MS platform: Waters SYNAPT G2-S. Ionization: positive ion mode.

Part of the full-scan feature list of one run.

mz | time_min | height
70.334 | 28.97 | 8.2e2
70.304 | 28.97 | 7.6e2
70.242 | 28.97 | 7.2e2
70.275 | 28.97 | 7.2e2
70.314 | 28.97 | 6.0e2
70.665 | 28.97 | 5.8e2
1075.766 | 28.97 | 4.6e2
70.254 | 28.97 | 4.6e2
71.567 | 28.97 | 4.6e2
70.628 | 28.97 | 4.5e2
70.550 | 28.97 | 9.6e2
731.356 | 28.97 | 8.1e2
1188.966 | 28.97 | 7.7e2
70.576 | 28.97 | 7.4e2
70.591 | 28.97 | 6.5e2
70.608 | 28.97 | 5.4e2
71.468 | 28.97 | 5.4e2
70.249 | 28.97 | 5.1e2
71.515 | 28.97 | 4.7e2
71.296 | 28.97 | 4.6e2
1075.911 | 28.97 | 4.5e2
516.423 | 28.97 | 4.5e2
71.243 | 28.97 | 4.4e2
70.661 | 28.97 | 4.3e2
71.353 | 28.97 | 4.3e2
1188.814 | 28.98 | 1.0e3
70.483 | 28.98 | 1.0e3
70.492 | 28.98 | 9.8e2
70.360 | 28.98 | 9.8e2
70.508 | 28.98 | 8.6e2
70.584 | 28.98 | 7.8e2
301.004 | 28.98 | 7.4e2
70.681 | 28.98 | 7.2e2
71.446 | 28.98 | 7.1e2
70.460 | 28.98 | 6.8e2
70.230 | 28.98 | 6.3e2
70.631 | 28.98 | 5.8e2
519.137 | 28.98 | 5.7e2
97.149 | 28.98 | 4.8e2
1075.341 | 28.98 | 4.8e2
949.380 | 28.98 | 4.6e2
70.735 | 28.98 | 4.4e2
70.672 | 28.98 | 4.4e2
70.403 | 28.98 | 1.0e3
70.426 | 28.98 | 9.4e2
70.580 | 28.98 | 8.1e2
70.225 | 28.98 | 8.1e2
70.527 | 28.98 | 8.0e2
71.495 | 28.98 | 7.4e2
70.546 | 28.98 | 7.1e2
70.638 | 28.98 | 6.7e2
750.378 | 28.98 | 6.1e2
70.234 | 28.98 | 5.7e2
70.676 | 28.98 | 5.4e2
539.163 | 28.98 | 5.3e2
833.259 | 28.98 | 4.9e2
70.295 | 28.98 | 4.8e2
71.483 | 28.98 | 4.4e2
70.309 | 29.00 | 7.9e2
70.623 | 29.00 | 7.4e2
70.536 | 29.00 | 7.4e2
790.316 | 29.00 | 4.6e2
71.404 | 29.00 | 4.5e2
70.518 | 29.00 | 1.0e3
1189.097 | 29.00 | 7.9e2
71.451 | 29.00 | 6.7e2
70.563 | 29.00 | 6.6e2
71.344 | 29.00 | 5.2e2
891.227 | 29.00 | 4.8e2
823.354 | 29.00 | 4.7e2
71.417 | 29.00 | 4.6e2
71.461 | 29.00 | 4.6e2
71.392 | 29.00 | 4.3e2
893.427 | 29.00 | 4.2e2
70.479 | 29.01 | 1.0e3
70.407 | 29.01 | 1.0e3
71.387 | 29.01 | 8.8e2
754.324 | 29.01 | 7.8e2
70.572 | 29.01 | 7.7e2
70.615 | 29.01 | 7.6e2
70.350 | 29.01 | 7.1e2
71.434 | 29.01 | 6.5e2
70.522 | 29.01 | 6.2e2
71.538 | 29.01 | 6.0e2
70.264 | 29.01 | 5.8e2
71.373 | 29.01 | 4.9e2
1052.763 | 29.01 | 4.3e2
893.395 | 29.01 | 4.2e2
792.392 | 29.01 | 8.9e2
70.469 | 29.01 | 6.9e2
831.284 | 29.01 | 6.0e2
70.667 | 29.01 | 5.4e2
70.597 | 29.01 | 5.2e2
1105.525 | 29.01 | 4.4e2
71.625 | 29.01 | 4.3e2
952.386 | 29.07 | 5.6e2
894.413 | 29.07 | 5.1e2
911.328 | 29.07 | 9.6e2
413.135 | 29.07 | 7.5e2
1008.740 | 29.07 | 7.3e2
947.378 | 29.07 | 6.5e2
179.034 | 29.07 | 5.7e2
103.542 | 29.07 | 5.2e2
815.289 | 29.07 | 5.2e2
886.319 | 29.09 | 5.1e2
1140.345 | 29.09 | 4.3e2
928.459 | 29.10 | 6.6e2
1088.345 | 29.11 | 4.3e2
1087.629 | 29.13 | 6.8e2
74.653 | 29.14 | 1.0e3
74.624 | 29.14 | 9.7e2
74.561 | 29.14 | 8.5e2
948.384 | 29.14 | 7.1e2
1068.302 | 29.14 | 5.8e2
74.529 | 29.14 | 5.5e2
732.357 | 29.14 | 4.7e2
75.644 | 29.14 | 4.4e2
593.229 | 29.14 | 4.3e2
1029.448 | 29.15 | 9.5e2
74.666 | 29.15 | 8.7e2
811.329 | 29.15 | 8.1e2
74.835 | 29.15 | 7.3e2
74.759 | 29.15 | 6.8e2
74.500 | 29.15 | 5.9e2
74.440 | 29.15 | 5.1e2
717.332 | 29.15 | 4.9e2
75.682 | 29.15 | 4.8e2
74.490 | 29.17 | 8.1e2
74.751 | 29.17 | 7.5e2
1104.529 | 29.17 | 5.7e2
74.903 | 29.17 | 4.2e2
74.533 | 29.17 | 8.6e2
74.673 | 29.17 | 8.6e2
74.787 | 29.17 | 7.5e2
74.662 | 29.17 | 7.5e2
74.521 | 29.17 | 7.1e2
75.649 | 29.17 | 6.6e2
74.677 | 29.17 | 6.0e2
74.748 | 29.17 | 5.8e2
74.569 | 29.17 | 5.4e2
989.417 | 29.17 | 5.4e2
74.474 | 29.17 | 4.8e2
75.693 | 29.17 | 4.6e2
75.761 | 29.17 | 4.5e2
1070.314 | 29.17 | 4.5e2
75.717 | 29.17 | 4.4e2
74.565 | 29.17 | 1.0e3
1049.384 | 29.17 | 9.9e2
792.397 | 29.17 | 9.7e2
74.685 | 29.17 | 9.6e2
74.503 | 29.17 | 8.5e2
1087.918 | 29.17 | 8.4e2
74.765 | 29.17 | 8.0e2
74.776 | 29.17 | 6.6e2
75.725 | 29.17 | 5.2e2
702.291 | 29.17 | 5.1e2
75.525 | 29.17 | 4.5e2
74.513 | 29.18 | 9.8e2
74.737 | 29.18 | 9.4e2
74.802 | 29.18 | 8.1e2
920.688 | 29.18 | 8.0e2
74.812 | 29.18 | 7.0e2
1088.057 | 29.18 | 6.9e2
1105.534 | 29.18 | 6.2e2
75.687 | 29.18 | 5.8e2
74.443 | 29.18 | 5.7e2
1087.773 | 29.18 | 5.6e2
74.771 | 29.18 | 5.5e2
74.853 | 29.18 | 4.6e2
75.671 | 29.18 | 4.3e2
74.642 | 29.19 | 9.8e2
74.516 | 29.19 | 9.3e2
74.545 | 29.19 | 7.9e2
754.329 | 29.19 | 5.8e2
75.731 | 29.19 | 5.7e2
75.779 | 29.19 | 5.2e2
75.639 | 29.19 | 4.3e2
74.483 | 29.21 | 7.0e2
74.848 | 29.21 | 5.4e2
74.826 | 29.21 | 4.7e2
74.599 | 29.21 | 1.0e3
74.688 | 29.21 | 9.0e2
74.744 | 29.21 | 8.5e2
811.325 | 29.21 | 7.0e2
1088.209 | 29.21 | 5.4e2
375.182 | 29.21 | 5.2e2
75.676 | 29.21 | 4.9e2
74.467 | 29.21 | 4.5e2
594.240 | 29.21 | 4.4e2
75.663 | 29.21 | 4.3e2
74.730 | 29.22 | 1.0e3
74.578 | 29.22 | 1.0e3
74.681 | 29.22 | 9.9e2
750.369 | 29.22 | 9.3e2
947.383 | 29.22 | 7.3e2
74.863 | 29.22 | 6.7e2
921.688 | 29.22 | 6.6e2
74.807 | 29.22 | 6.4e2
74.722 | 29.22 | 6.0e2
832.261 | 29.22 | 5.8e2
75.825 | 29.22 | 5.5e2
953.376 | 29.22 | 5.4e2
852.361 | 29.22 | 5.2e2
1091.412 | 29.22 | 5.1e2
516.417 | 29.22 | 4.7e2
75.588 | 29.22 | 4.3e2
74.711 | 29.22 | 1.0e3
74.629 | 29.22 | 1.0e3
74.549 | 29.22 | 9.5e2
74.575 | 29.22 | 7.9e2
892.251 | 29.22 | 6.0e2
912.330 | 29.22 | 5.6e2
74.524 | 29.22 | 5.2e2
75.783 | 29.22 | 4.3e2
876.659 | 29.23 | 9.7e2
74.696 | 29.23 | 9.1e2
74.726 | 29.23 | 8.2e2
74.719 | 29.23 | 7.1e2
74.958 | 29.23 | 4.3e2
74.762 | 29.23 | 9.4e2
74.498 | 29.23 | 8.9e2
951.381 | 29.23 | 7.0e2
1104.537 | 29.23 | 5.3e2
75.652 | 29.23 | 5.3e2
880.373 | 29.23 | 4.3e2
988.418 | 29.23 | 1.0e3
74.831 | 29.23 | 6.6e2
74.649 | 29.23 | 6.4e2
813.290 | 29.24 | 1.0e3
1069.316 | 29.24 | 9.4e2
1090.412 | 29.24 | 9.4e2
415.156 | 29.24 | 7.6e2
892.394 | 29.24 | 6.4e2
269.014 | 29.24 | 5.6e2
167.020 | 29.24 | 5.3e2
339.158 | 29.24 | 5.3e2
1088.067 | 29.24 | 5.0e2
507.368 | 29.28 | 7.6e2
210.990 | 29.28 | 5.7e2
772.301 | 29.28 | 4.8e2
717.337 | 29.28 | 4.6e2
969.483 | 29.31 | 9.1e2
947.369 | 29.31 | 4.6e2
818.405 | 29.31 | 4.5e2
537.253 | 29.32 | 9.5e2
1051.139 | 29.32 | 4.6e2
80.014 | 29.32 | 4.3e2
952.381 | 29.33 | 9.0e2
78.837 | 29.33 | 5.5e2
511.363 | 29.34 | 9.2e2
1099.922 | 29.34 | 7.6e2
1106.350 | 29.34 | 7.1e2
891.237 | 29.34 | 7.0e2
149.023 | 29.34 | 5.3e2
79.957 | 29.34 | 4.5e2
359.170 | 29.34 | 4.2e2
78.874 | 29.34 | 9.6e2
79.071 | 29.34 | 9.3e2
79.097 | 29.34 | 9.2e2
79.053 | 29.34 | 8.2e2
78.937 | 29.34 | 8.2e2
79.199 | 29.34 | 5.4e2
822.351 | 29.34 | 5.3e2
78.767 | 29.34 | 5.3e2
853.563 | 29.34 | 5.0e2
515.535 | 29.34 | 4.2e2
1049.385 | 29.35 | 1.0e3
78.857 | 29.35 | 9.6e2
671.433 | 29.35 | 9.4e2
79.061 | 29.35 | 9.0e2
79.079 | 29.35 | 7.1e2
79.161 | 29.35 | 6.4e2
871.309 | 29.35 | 5.7e2
833.635 | 29.35 | 5.6e2
78.833 | 29.35 | 5.0e2
80.023 | 29.35 | 4.9e2
78.905 | 29.36 | 9.8e2
78.933 | 29.36 | 7.6e2
79.091 | 29.36 | 5.8e2
78.866 | 29.38 | 1.0e3
78.962 | 29.38 | 8.2e2
78.981 | 29.38 | 7.8e2
79.084 | 29.38 | 7.2e2
78.829 | 29.38 | 6.2e2
79.932 | 29.38 | 4.8e2
79.991 | 29.38 | 4.5e2
78.861 | 29.38 | 9.8e2
78.851 | 29.38 | 9.6e2
79.075 | 29.38 | 9.6e2
78.909 | 29.38 | 9.4e2
79.102 | 29.38 | 9.2e2
78.922 | 29.38 | 8.8e2
1008.345 | 29.38 | 8.2e2
79.025 | 29.38 | 7.6e2
78.882 | 29.38 | 7.2e2
78.816 | 29.38 | 6.9e2
79.038 | 29.38 | 6.3e2
79.113 | 29.38 | 6.2e2
79.109 | 29.38 | 6.1e2
78.886 | 29.38 | 5.1e2
79.250 | 29.38 | 4.8e2
256.964 | 29.38 | 4.7e2
79.966 | 29.38 | 4.6e2
79.167 | 29.38 | 4.6e2
79.017 | 29.39 | 8.6e2
79.009 | 29.39 | 8.6e2
78.966 | 29.39 | 7.5e2
78.821 | 29.39 | 6.7e2
80.058 | 29.39 | 5.4e2
79.119 | 29.39 | 5.0e2
1100.064 | 29.40 | 1.0e3
537.250 | 29.40 | 1.0e3
1100.498 | 29.40 | 9.8e2
775.299 | 29.40 | 9.5e2
79.012 | 29.40 | 9.0e2
79.086 | 29.40 | 9.0e2
1100.213 | 29.40 | 8.3e2
79.044 | 29.40 | 8.1e2
78.792 | 29.40 | 6.8e2
78.788 | 29.40 | 6.5e2
809.534 | 29.40 | 6.4e2
51.611 | 29.40 | 6.0e2
80.222 | 29.40 | 4.8e2
79.185 | 29.40 | 4.5e2
1029.444 | 29.40 | 1.0e3
78.846 | 29.40 | 1.0e3
78.891 | 29.40 | 1.0e3
79.001 | 29.40 | 9.8e2
78.811 | 29.40 | 9.3e2
947.378 | 29.40 | 8.0e2
79.057 | 29.40 | 7.5e2
79.049 | 29.40 | 7.2e2
672.434 | 29.40 | 6.8e2
79.033 | 29.40 | 6.7e2
78.843 | 29.40 | 6.6e2
79.969 | 29.40 | 6.4e2
79.125 | 29.40 | 6.2e2
78.824 | 29.40 | 6.1e2
78.802 | 29.40 | 5.9e2
239.091 | 29.40 | 5.8e2
79.152 | 29.40 | 5.7e2
79.129 | 29.40 | 5.2e2
79.176 | 29.40 | 4.9e2
530.153 | 29.40 | 4.7e2
1050.381 | 29.40 | 4.3e2
792.406 | 29.40 | 4.2e2
78.957 | 29.40 | 9.9e2
78.797 | 29.40 | 7.3e2
1100.203 | 29.40 | 6.8e2
890.232 | 29.40 | 5.7e2
79.975 | 29.40 | 5.7e2
78.806 | 29.40 | 5.2e2
79.209 | 29.40 | 5.2e2
80.019 | 29.40 | 5.1e2
79.147 | 29.40 | 4.9e2
78.919 | 29.42 | 6.9e2
887.315 | 29.42 | 5.0e2
51.574 | 29.42 | 4.3e2
511.367 | 29.43 | 4.9e2
494.350 | 29.43 | 4.5e2
1007.348 | 29.43 | 8.4e2
78.893 | 29.43 | 6.2e2
792.393 | 29.44 | 9.8e2
893.423 | 29.44 | 6.9e2
765.510 | 29.44 | 6.0e2
1030.445 | 29.44 | 5.2e2
765.516 | 29.45 | 5.2e2
1065.314 | 29.47 | 8.6e2
514.537 | 29.47 | 5.0e2
819.411 | 29.47 | 4.5e2
790.320 | 29.48 | 7.7e2
1007.336 | 29.48 | 5.6e2
516.416 | 29.49 | 4.4e2
889.235 | 29.49 | 4.4e2
628.193 | 29.52 | 7.7e2
721.484 | 29.52 | 7.0e2
629.194 | 29.52 | 6.0e2
83.413 | 29.52 | 5.3e2
355.069 | 29.53 | 6.2e2
818.410 | 29.53 | 6.1e2
371.101 | 29.53 | 5.5e2
359.168 | 29.53 | 5.1e2
83.286 | 29.55 | 8.4e2
83.322 | 29.55 | 8.1e2
83.515 | 29.55 | 5.9e2
83.594 | 29.55 | 4.4e2
83.566 | 29.55 | 4.3e2
83.281 | 29.56 | 8.3e2
83.399 | 29.56 | 8.0e2
83.386 | 29.56 | 7.7e2
83.302 | 29.57 | 1.0e3
83.435 | 29.57 | 9.6e2
83.340 | 29.57 | 8.8e2
83.494 | 29.57 | 8.0e2
83.353 | 29.57 | 7.7e2
870.293 | 29.57 | 6.8e2
83.442 | 29.57 | 6.8e2
83.482 | 29.57 | 5.7e2
1079.651 | 29.57 | 5.0e2
83.299 | 29.58 | 8.5e2
